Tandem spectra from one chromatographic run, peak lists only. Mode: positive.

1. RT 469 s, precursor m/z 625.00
peak_mz, INTENSITY
84.960, 100
91.054, 11
95.086, 6
96.963, 10
97.968, 10
98.962, 18
100.076, 19
100.957, 8
105.070, 5
107.050, 7
121.101, 6
124.087, 13
148.088, 5
201.046, 56
207.102, 5
221.120, 6
229.139, 6
249.112, 6
263.162, 11
268.261, 8
268.274, 6
277.178, 11
279.094, 61
280.098, 9
291.194, 10
293.207, 7
301.076, 21
302.310, 6
319.228, 6
333.203, 44
334.208, 6
335.219, 40
351.213, 10
423.202, 6
489.260, 5
555.302, 6

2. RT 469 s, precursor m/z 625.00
peak_mz, INTENSITY
84.960, 100
91.053, 7
95.086, 10
97.968, 10
98.962, 19
100.077, 23
100.958, 7
105.070, 6
107.051, 5
110.009, 5
124.087, 15
140.069, 7
201.047, 49
207.100, 6
229.140, 8
235.131, 6
237.115, 7
249.107, 5
249.147, 5
261.143, 6
263.162, 7
268.265, 10
277.178, 12
279.094, 58
280.099, 9
291.194, 10
293.214, 6
301.078, 14
319.225, 5
321.240, 5
333.204, 48
334.211, 6
335.220, 39
336.223, 6
337.236, 7
351.218, 11

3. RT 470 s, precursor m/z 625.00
peak_mz, INTENSITY
81.070, 6
84.960, 100
91.055, 12
95.087, 8
97.969, 11
98.963, 20
100.076, 21
100.959, 7
105.071, 6
107.050, 6
110.009, 7
124.087, 11
140.071, 6
149.059, 6
201.047, 56
207.135, 7
229.141, 7
235.170, 7
249.111, 10
261.141, 9
263.162, 8
268.263, 12
277.179, 12
279.093, 66
280.095, 6
291.193, 10
301.076, 19
319.226, 6
333.204, 52
334.206, 6
335.218, 45
336.225, 6
337.233, 8
349.199, 8
351.214, 8
489.255, 6

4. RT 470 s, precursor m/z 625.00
peak_mz, INTENSITY
77.039, 6
79.054, 7
81.069, 6
84.960, 100
91.055, 11
93.071, 6
95.085, 6
97.969, 16
98.963, 17
100.076, 28
100.960, 8
105.071, 8
107.050, 6
124.086, 8
135.044, 6
201.047, 63
202.054, 6
229.139, 8
235.132, 6
237.116, 7
249.112, 9
261.142, 8
263.160, 6
268.265, 11
277.179, 9
279.094, 61
291.194, 11
293.209, 6
301.077, 14
319.223, 6
321.240, 6
333.205, 53
334.207, 6
335.219, 46
349.204, 6
351.216, 10

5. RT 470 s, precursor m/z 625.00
peak_mz, INTENSITY
77.039, 9
81.071, 7
84.960, 100
91.054, 13
93.069, 6
95.086, 9
97.967, 13
98.963, 20
100.076, 22
100.956, 6
105.072, 8
110.010, 6
121.101, 6
124.086, 10
140.070, 6
201.048, 59
207.099, 6
229.142, 9
237.117, 7
249.110, 7
261.145, 8
263.163, 8
268.265, 7
277.177, 7
279.094, 64
280.096, 7
291.196, 12
301.077, 14
333.204, 61
334.208, 10
335.218, 49
336.225, 7
337.235, 7
349.198, 7
351.215, 9
489.258, 6

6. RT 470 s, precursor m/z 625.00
peak_mz, INTENSITY
77.039, 7
79.055, 6
84.960, 100
91.054, 10
95.051, 8
95.085, 9
97.970, 15
98.962, 16
100.076, 23
100.958, 6
107.048, 7
121.028, 6
124.087, 11
149.059, 6
193.085, 7
201.047, 58
207.102, 6
221.115, 7
229.143, 11
249.111, 9
249.149, 5
261.148, 7
277.177, 7
279.094, 66
280.097, 9
291.194, 12
301.075, 17
333.205, 57
335.219, 50
336.227, 7
337.234, 8
349.200, 7
351.215, 6
367.208, 6
369.229, 6
577.309, 6

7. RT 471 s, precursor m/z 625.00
peak_mz, INTENSITY
77.038, 10
84.960, 100
91.055, 16
95.050, 14
95.088, 5
97.969, 12
98.961, 11
100.076, 25
100.958, 7
105.069, 5
107.051, 7
119.087, 5
121.030, 12
124.088, 12
201.047, 60
202.051, 5
207.102, 5
229.142, 10
237.114, 9
249.107, 6
249.147, 5
261.144, 5
263.162, 7
277.181, 6
279.094, 68
280.100, 8
291.194, 11
301.077, 18
319.224, 8
333.204, 51
334.209, 6
335.220, 53
337.234, 8
349.195, 7
351.216, 8
489.255, 6

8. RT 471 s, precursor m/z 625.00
peak_mz, INTENSITY
77.039, 15
84.960, 100
91.054, 9
93.034, 8
93.069, 5
95.049, 23
97.969, 12
98.962, 15
100.076, 19
107.087, 7
121.029, 23
124.088, 12
149.059, 12
201.047, 58
202.052, 6
207.100, 5
229.143, 11
249.111, 10
261.142, 10
263.163, 7
277.178, 6
279.094, 56
280.098, 10
291.194, 12
293.212, 5
301.076, 15
305.177, 6
319.226, 6
321.246, 6
333.204, 47
334.208, 7
335.220, 46
336.222, 7
349.199, 7
351.212, 6
577.309, 7

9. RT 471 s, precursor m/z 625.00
peak_mz, INTENSITY
77.039, 27
81.071, 7
84.960, 100
91.055, 9
93.034, 12
93.070, 6
95.049, 48
95.086, 8
97.969, 15
98.963, 20
100.076, 26
100.957, 6
110.010, 6
121.029, 40
124.088, 13
125.988, 6
149.060, 19
167.070, 13
201.047, 72
202.051, 7
229.142, 11
249.110, 11
249.148, 6
261.146, 6
263.164, 8
279.093, 63
280.098, 10
281.144, 7
291.197, 12
301.076, 18
319.228, 7
333.204, 50
335.219, 47
336.224, 7
337.236, 7
351.214, 8

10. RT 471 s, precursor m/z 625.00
peak_mz, INTENSITY
77.039, 31
84.960, 100
91.056, 15
93.034, 17
95.049, 56
97.969, 18
98.962, 15
100.076, 23
107.087, 7
121.029, 63
121.101, 6
122.036, 8
124.088, 14
149.061, 20
167.071, 13
201.047, 58
202.052, 6
229.142, 10
235.132, 6
237.115, 6
249.112, 7
249.146, 6
261.142, 7
263.161, 9
277.178, 7
279.094, 62
280.098, 8
291.194, 11
293.211, 7
301.075, 17
319.226, 9
333.205, 42
334.209, 9
335.220, 50
337.235, 6
351.215, 7

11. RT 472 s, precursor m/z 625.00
peak_mz, INTENSITY
77.039, 44
84.960, 100
91.054, 10
93.034, 19
95.049, 92
95.086, 7
96.962, 7
97.969, 13
98.963, 17
100.075, 18
107.085, 6
110.008, 5
121.029, 80
124.087, 13
149.060, 29
167.070, 17
179.068, 5
201.046, 67
202.050, 7
207.101, 7
229.142, 9
249.109, 9
249.146, 6
261.143, 6
263.162, 9
277.178, 6
279.094, 65
280.100, 9
291.193, 9
301.076, 16
333.204, 43
334.210, 5
335.220, 46
337.238, 9
349.197, 7
351.217, 8

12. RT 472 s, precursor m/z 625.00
peak_mz, INTENSITY
65.038, 6
77.039, 45
84.960, 94
91.054, 12
93.034, 23
95.049, 100
97.969, 13
98.961, 15
100.076, 21
105.070, 6
110.009, 7
121.028, 100
122.033, 7
124.091, 7
139.040, 6
149.060, 31
167.071, 20
193.084, 6
201.047, 56
202.050, 6
229.141, 10
237.114, 7
249.112, 8
263.164, 9
270.317, 12
279.094, 61
280.098, 10
291.193, 12
301.076, 20
319.226, 7
333.205, 38
334.207, 6
335.219, 39
336.225, 8
337.236, 7
351.215, 7

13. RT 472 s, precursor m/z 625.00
peak_mz, INTENSITY
65.040, 5
69.994, 6
77.039, 44
79.055, 5
84.960, 84
91.055, 12
93.034, 24
95.050, 100
97.969, 15
98.962, 13
100.076, 19
110.009, 6
121.028, 82
122.034, 7
124.088, 11
139.039, 5
149.060, 26
167.070, 17
201.046, 46
229.144, 8
249.110, 6
263.164, 9
270.318, 15
277.177, 6
279.093, 54
280.100, 9
291.193, 8
301.077, 16
319.230, 6
321.238, 6
333.204, 32
335.218, 34
336.225, 6
337.236, 8
349.200, 7
351.214, 7

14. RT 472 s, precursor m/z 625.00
peak_mz, INTENSITY
77.039, 45
79.056, 6
84.960, 100
91.054, 11
93.034, 25
95.049, 98
95.087, 7
96.961, 6
97.969, 13
98.963, 17
100.076, 23
100.958, 7
121.028, 92
122.034, 9
124.086, 12
149.060, 34
167.071, 19
201.047, 67
202.050, 8
229.143, 10
249.113, 8
263.162, 8
270.317, 18
277.178, 7
279.094, 65
280.098, 9
291.194, 12
301.074, 14
301.085, 6
319.227, 8
321.239, 6
333.204, 32
335.220, 40
351.212, 7
369.227, 6
511.274, 8

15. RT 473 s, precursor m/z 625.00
peak_mz, INTENSITY
65.038, 7
77.039, 40
84.960, 100
91.055, 11
93.034, 23
93.071, 6
95.049, 84
95.085, 6
96.965, 7
97.968, 12
98.962, 22
100.076, 24
100.957, 7
107.087, 6
110.011, 6
121.029, 83
124.087, 13
149.059, 31
167.070, 18
201.047, 55
207.102, 6
229.143, 11
235.169, 7
249.146, 6
263.165, 8
270.317, 26
277.181, 6
279.094, 65
280.100, 7
291.194, 7
301.077, 19
319.225, 8
333.204, 35
334.207, 7
335.219, 36
337.234, 7

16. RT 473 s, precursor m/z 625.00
peak_mz, INTENSITY
55.935, 4
58.029, 8
58.066, 10
61.007, 3
65.039, 9
67.055, 5
68.983, 6
69.993, 8
70.990, 4
77.039, 39
79.055, 4
81.071, 6
84.960, 100
91.056, 7
93.034, 13
93.070, 4
95.050, 56
95.088, 8
96.961, 5
97.969, 12
98.963, 13
100.076, 16
110.010, 5
121.029, 28
124.087, 7
124.966, 4
149.060, 9
167.070, 7
201.048, 20
229.143, 4
270.317, 6
279.095, 27
291.197, 5
301.077, 6
333.205, 13
335.220, 14

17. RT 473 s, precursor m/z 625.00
peak_mz, INTENSITY
77.039, 22
84.960, 100
91.054, 9
93.034, 10
93.070, 5
95.049, 42
95.087, 6
96.963, 5
97.968, 12
98.962, 18
100.076, 26
110.010, 7
121.030, 42
124.088, 13
149.061, 14
167.071, 12
201.047, 51
229.141, 9
235.132, 5
249.110, 7
249.148, 7
263.164, 8
270.316, 9
277.179, 6
279.094, 56
280.098, 9
291.192, 7
301.078, 19
319.222, 5
333.204, 25
335.219, 33
336.225, 6
337.237, 7
349.195, 7
351.215, 10
563.379, 6

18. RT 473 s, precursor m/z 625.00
peak_mz, INTENSITY
77.039, 16
81.070, 7
84.960, 100
91.056, 11
93.071, 6
95.049, 28
95.087, 9
96.962, 8
97.969, 12
98.962, 18
100.076, 25
100.959, 6
110.009, 6
121.029, 27
124.088, 11
149.059, 10
167.070, 6
201.047, 71
229.143, 9
237.113, 6
263.161, 10
265.144, 6
277.178, 8
279.093, 69
280.097, 12
291.196, 10
301.077, 19
305.171, 6
319.225, 9
321.240, 8
333.204, 34
335.220, 35
336.223, 6
337.236, 8
349.199, 7
351.213, 8

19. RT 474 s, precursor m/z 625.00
peak_mz, INTENSITY
77.039, 14
81.070, 5
84.960, 100
91.055, 11
93.070, 5
95.050, 20
95.086, 7
96.960, 5
97.970, 11
98.961, 17
100.076, 22
100.956, 6
107.050, 5
107.085, 5
110.010, 5
121.029, 17
124.087, 13
149.060, 10
201.046, 61
229.142, 11
263.161, 6
279.094, 65
280.096, 8
291.196, 8
293.210, 5
301.078, 17
319.229, 7
321.240, 6
333.204, 23
335.220, 28
337.235, 7
349.194, 6
351.214, 11
369.226, 5
533.286, 6
555.293, 5

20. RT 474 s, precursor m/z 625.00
peak_mz, INTENSITY
77.039, 7
79.055, 7
81.070, 6
84.960, 100
91.053, 11
95.050, 14
95.085, 6
97.969, 12
98.962, 17
100.076, 24
100.957, 6
105.070, 6
119.088, 6
121.030, 11
121.101, 6
124.087, 13
149.059, 8
201.047, 63
202.048, 6
223.098, 7
229.141, 13
263.163, 10
277.180, 6
279.093, 66
280.096, 7
291.194, 9
293.212, 6
301.078, 21
319.224, 9
321.240, 6
333.204, 28
335.219, 27
351.213, 10
369.224, 6
533.284, 7
563.371, 6

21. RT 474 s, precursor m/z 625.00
peak_mz, INTENSITY
77.039, 9
79.057, 6
81.069, 6
84.960, 100
91.055, 15
93.069, 5
95.053, 5
95.088, 7
96.962, 6
97.969, 14
98.961, 13
100.076, 25
105.070, 6
121.029, 6
124.087, 10
141.962, 6
193.085, 5
201.047, 65
207.103, 5
229.144, 7
235.133, 5
249.110, 5
263.164, 8
277.181, 6
279.094, 63
280.096, 9
291.197, 8
301.076, 18
319.227, 9
321.238, 5
333.205, 27
335.220, 30
337.236, 7
351.217, 7
533.292, 5
563.378, 9

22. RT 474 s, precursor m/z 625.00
peak_mz, INTENSITY
77.039, 9
79.055, 6
84.960, 100
91.055, 12
93.069, 7
95.086, 8
96.960, 6
97.970, 11
98.962, 19
100.076, 26
100.956, 8
105.071, 8
107.051, 7
110.010, 7
121.027, 6
124.087, 14
124.966, 8
201.047, 65
207.099, 5
221.116, 6
229.142, 12
237.120, 6
263.160, 8
277.182, 6
279.094, 61
280.095, 9
291.193, 7
301.076, 17
333.204, 22
334.211, 6
335.219, 27
337.236, 10
349.198, 6
351.216, 11
533.282, 11
563.380, 7

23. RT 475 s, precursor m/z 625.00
peak_mz, INTENSITY
77.039, 11
81.068, 6
84.960, 100
91.056, 13
93.070, 7
95.051, 8
95.085, 8
97.969, 16
98.963, 20
100.076, 25
100.959, 8
107.051, 6
109.104, 6
119.086, 6
121.032, 6
124.087, 13
201.046, 71
202.052, 6
229.142, 10
235.134, 7
237.115, 6
263.162, 9
277.178, 8
279.094, 71
280.100, 12
291.195, 10
293.212, 6
301.076, 19
333.205, 25
335.218, 29
337.234, 7
349.196, 7
351.213, 9
369.222, 6
533.284, 10
563.376, 13

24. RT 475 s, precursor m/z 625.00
peak_mz, INTENSITY
69.995, 6
77.038, 7
81.070, 6
84.960, 100
91.055, 12
93.071, 6
95.048, 6
95.086, 8
97.969, 12
98.962, 15
100.076, 18
100.957, 6
105.070, 7
107.050, 6
124.087, 15
124.965, 6
140.069, 6
149.058, 5
201.046, 63
202.050, 6
229.142, 12
263.162, 6
277.181, 6
279.094, 59
280.099, 9
291.195, 11
293.211, 5
301.077, 17
321.241, 6
333.204, 24
335.221, 26
349.197, 6
351.216, 10
369.221, 5
533.282, 9
563.378, 11

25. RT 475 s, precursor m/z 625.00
peak_mz, INTENSITY
77.039, 9
79.055, 6
81.073, 6
84.960, 100
91.055, 14
95.049, 6
95.085, 8
96.961, 6
97.970, 14
98.961, 14
100.076, 27
100.958, 8
105.071, 7
110.010, 6
118.087, 7
124.088, 17
186.186, 6
201.047, 60
207.099, 6
221.146, 6
229.143, 9
249.144, 6
263.162, 9
277.177, 7
279.094, 72
280.097, 12
291.194, 11
301.077, 19
319.224, 6
333.204, 30
335.217, 25
337.235, 8
349.196, 8
351.215, 9
533.279, 9
563.379, 15

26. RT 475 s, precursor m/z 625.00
peak_mz, INTENSITY
79.056, 8
81.069, 6
84.960, 100
91.055, 12
93.070, 7
95.086, 8
96.961, 9
97.970, 16
98.963, 22
100.075, 26
105.070, 7
124.089, 14
186.185, 8
201.046, 66
202.051, 6
229.142, 11
249.115, 7
249.149, 7
263.160, 10
277.178, 7
279.093, 66
280.099, 12
282.281, 7
291.193, 11
301.077, 21
305.172, 7
319.226, 7
321.238, 9
333.204, 26
335.221, 26
337.236, 6
349.195, 7
351.222, 9
533.282, 6
555.297, 10
563.377, 21

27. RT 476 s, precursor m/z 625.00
peak_mz, INTENSITY
79.056, 6
81.071, 8
84.960, 100
91.055, 13
93.069, 6
95.051, 6
95.085, 7
97.968, 11
98.962, 19
100.076, 18
100.958, 8
107.086, 6
124.088, 12
186.186, 7
201.047, 58
207.102, 7
221.115, 6
229.142, 10
249.148, 6
263.162, 8
277.179, 12
279.094, 63
280.097, 9
291.193, 9
301.077, 18
305.176, 6
319.225, 8
333.204, 27
335.219, 25
337.236, 9
338.268, 7
349.198, 6
351.217, 7
489.306, 6
555.299, 8
563.380, 23

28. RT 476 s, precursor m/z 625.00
peak_mz, INTENSITY
84.960, 100
91.054, 11
93.071, 6
95.086, 9
96.962, 7
97.969, 16
98.961, 16
100.077, 21
107.086, 7
110.009, 7
121.102, 5
124.087, 9
135.044, 6
186.187, 10
201.047, 60
229.139, 6
235.130, 6
235.169, 6
263.165, 8
277.175, 8
279.094, 64
280.100, 13
291.195, 9
301.076, 17
319.223, 8
321.241, 6
333.203, 21
335.220, 26
337.232, 8
338.267, 9
349.195, 7
351.213, 10
555.294, 9
555.802, 7
563.377, 20
564.380, 6

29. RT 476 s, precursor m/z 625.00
peak_mz, INTENSITY
81.070, 6
84.960, 100
91.055, 10
93.070, 8
95.087, 10
96.963, 6
97.969, 17
98.962, 20
100.076, 26
100.957, 7
105.071, 8
107.085, 7
124.087, 16
186.186, 13
201.048, 59
229.141, 11
249.148, 8
277.179, 12
279.094, 72
280.097, 13
281.144, 6
291.193, 10
301.075, 17
319.224, 8
321.241, 8
333.204, 25
335.219, 24
337.237, 9
338.267, 16
349.197, 6
351.216, 8
489.304, 8
555.297, 8
555.793, 7
563.378, 31
564.381, 8

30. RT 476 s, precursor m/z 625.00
peak_mz, INTENSITY
77.039, 6
79.056, 5
81.069, 6
84.960, 100
91.055, 11
93.070, 6
95.087, 8
97.969, 15
98.962, 22
100.076, 24
105.070, 7
107.085, 6
124.087, 13
193.084, 6
201.047, 55
229.142, 7
263.161, 7
277.178, 13
279.094, 71
280.099, 10
291.195, 11
293.207, 6
301.075, 20
319.227, 7
321.242, 8
333.205, 25
335.218, 24
337.234, 6
338.263, 9
338.278, 7
349.199, 9
351.214, 9
489.306, 11
555.296, 13
563.378, 27
577.305, 8

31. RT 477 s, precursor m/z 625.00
peak_mz, INTENSITY
77.039, 6
79.056, 7
81.069, 6
84.960, 100
91.058, 5
95.087, 6
97.969, 14
98.962, 18
100.076, 25
100.957, 7
107.086, 6
124.088, 14
201.047, 54
229.142, 7
249.146, 8
263.127, 5
263.164, 7
270.315, 7
277.179, 12
279.095, 56
280.095, 12
291.195, 9
301.077, 17
319.225, 6
321.240, 7
333.205, 25
335.219, 28
337.235, 8
338.266, 13
349.200, 7
351.213, 8
489.308, 10
555.297, 12
555.798, 9
563.378, 26
564.382, 7

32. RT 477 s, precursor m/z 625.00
peak_mz, INTENSITY
77.040, 6
84.960, 100
91.055, 15
95.086, 7
97.970, 15
98.963, 21
100.077, 24
100.957, 7
105.070, 6
107.085, 5
124.088, 14
201.048, 56
229.142, 11
270.317, 27
277.176, 11
279.094, 60
280.095, 8
291.195, 10
301.078, 15
309.207, 5
319.224, 8
321.238, 8
333.204, 26
335.220, 20
337.235, 9
338.270, 12
349.199, 6
351.219, 9
489.301, 9
489.319, 6
555.295, 13
555.796, 6
563.380, 24
564.386, 8
577.311, 9
599.324, 7

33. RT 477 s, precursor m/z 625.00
peak_mz, INTENSITY
81.070, 5
84.960, 100
91.054, 11
93.071, 7
95.086, 7
96.961, 6
97.969, 15
98.962, 16
100.076, 22
100.957, 6
105.071, 7
124.089, 12
158.190, 6
201.047, 57
229.143, 9
235.168, 6
249.111, 6
263.164, 6
270.316, 51
271.321, 10
277.180, 11
279.094, 56
280.096, 8
291.193, 9
301.076, 15
319.227, 8
333.205, 22
335.220, 26
337.236, 6
338.267, 9
351.214, 8
489.305, 13
555.297, 8
563.377, 27
564.380, 5
577.310, 6

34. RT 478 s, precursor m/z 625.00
peak_mz, INTENSITY
77.040, 6
84.960, 100
91.055, 13
95.085, 9
97.968, 13
98.962, 20
100.075, 22
105.071, 7
124.087, 13
158.191, 12
201.047, 64
202.052, 8
221.115, 7
229.140, 8
235.134, 8
249.148, 6
263.162, 8
270.316, 94
271.321, 14
277.178, 9
279.094, 71
280.096, 11
291.196, 9
301.075, 16
305.171, 7
319.222, 11
333.204, 28
335.220, 26
337.234, 7
338.268, 7
349.201, 7
489.301, 12
555.293, 7
563.378, 36
564.381, 7
577.321, 7

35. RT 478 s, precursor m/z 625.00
peak_mz, INTENSITY
77.039, 5
84.960, 94
91.055, 9
93.071, 5
95.086, 7
96.962, 5
97.969, 16
98.962, 17
100.077, 24
100.957, 6
124.088, 13
141.960, 5
158.191, 13
201.047, 58
202.052, 5
221.117, 5
229.141, 8
263.161, 7
270.316, 100
271.320, 16
277.175, 7
279.093, 61
280.099, 8
291.194, 9
293.212, 5
301.076, 17
319.227, 5
333.204, 28
335.221, 22
337.236, 9
349.196, 6
351.212, 6
489.303, 13
563.377, 30
564.382, 10
577.311, 10

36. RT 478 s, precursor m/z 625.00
peak_mz, INTENSITY
81.070, 6
84.960, 100
91.053, 9
95.085, 6
96.962, 6
97.967, 11
98.962, 21
100.076, 26
100.959, 5
119.087, 6
124.088, 13
125.021, 5
158.191, 15
201.046, 51
229.142, 7
263.161, 8
270.316, 88
271.320, 15
277.178, 9
279.094, 51
280.099, 6
291.191, 11
293.213, 6
301.077, 15
319.227, 6
321.240, 8
333.202, 19
333.214, 5
334.209, 5
335.220, 21
337.234, 6
351.217, 9
489.303, 12
563.379, 32
564.383, 9
577.308, 13

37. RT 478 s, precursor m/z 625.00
peak_mz, INTENSITY
84.960, 100
91.054, 12
95.086, 8
97.969, 11
98.962, 19
100.076, 19
100.959, 9
110.010, 6
124.085, 12
124.092, 7
158.191, 11
201.047, 61
207.137, 6
229.140, 9
263.163, 7
270.316, 74
271.321, 9
277.180, 8
279.094, 64
280.097, 11
291.194, 12
293.207, 6
301.077, 15
321.240, 8
333.203, 24
335.219, 24
337.234, 9
349.201, 10
351.214, 9
489.300, 12
489.318, 7
563.378, 37
564.380, 7
577.308, 13
577.809, 11
599.326, 6

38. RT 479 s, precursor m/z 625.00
peak_mz, INTENSITY
69.994, 6
77.040, 8
81.071, 9
84.960, 100
91.055, 12
95.086, 7
96.961, 6
97.970, 13
98.963, 18
100.076, 23
100.959, 6
105.071, 5
110.009, 6
124.088, 14
193.085, 5
201.046, 55
229.142, 8
263.165, 5
270.317, 43
271.320, 7
277.179, 9
279.095, 59
280.096, 9
291.194, 10
301.077, 16
333.205, 26
335.220, 24
337.241, 8
349.204, 6
351.213, 8
369.229, 5
489.306, 13
563.378, 26
577.310, 13
577.812, 9
599.323, 8

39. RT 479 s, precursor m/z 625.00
peak_mz, INTENSITY
81.070, 6
84.960, 100
91.054, 6
95.086, 8
96.960, 6
97.970, 12
98.962, 16
100.076, 21
100.957, 6
119.085, 5
124.086, 14
201.047, 57
202.052, 8
229.141, 10
249.146, 6
263.163, 6
270.315, 20
277.179, 8
279.095, 73
280.096, 11
291.195, 10
301.076, 18
321.239, 6
333.204, 25
335.219, 22
337.234, 7
347.183, 6
351.205, 6
437.193, 10
489.306, 14
563.376, 27
564.383, 6
577.312, 15
577.813, 9
599.318, 6
601.133, 8

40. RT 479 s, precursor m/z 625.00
peak_mz, INTENSITY
84.960, 100
91.055, 9
95.086, 9
96.961, 7
97.969, 13
98.963, 18
100.076, 24
110.009, 7
119.085, 7
121.100, 6
124.087, 11
201.047, 53
202.053, 6
229.141, 10
263.164, 8
270.316, 11
277.180, 7
279.093, 59
280.099, 9
291.193, 11
301.077, 19
319.224, 8
321.238, 6
333.205, 26
335.219, 26
337.234, 7
349.195, 7
351.213, 11
437.195, 25
489.305, 12
563.376, 29
564.382, 7
577.309, 9
577.810, 8
599.322, 9
601.131, 6

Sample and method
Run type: blank
Method: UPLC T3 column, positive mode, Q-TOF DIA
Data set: CoverCrop RootExudates LCMS/MS DIA
Repository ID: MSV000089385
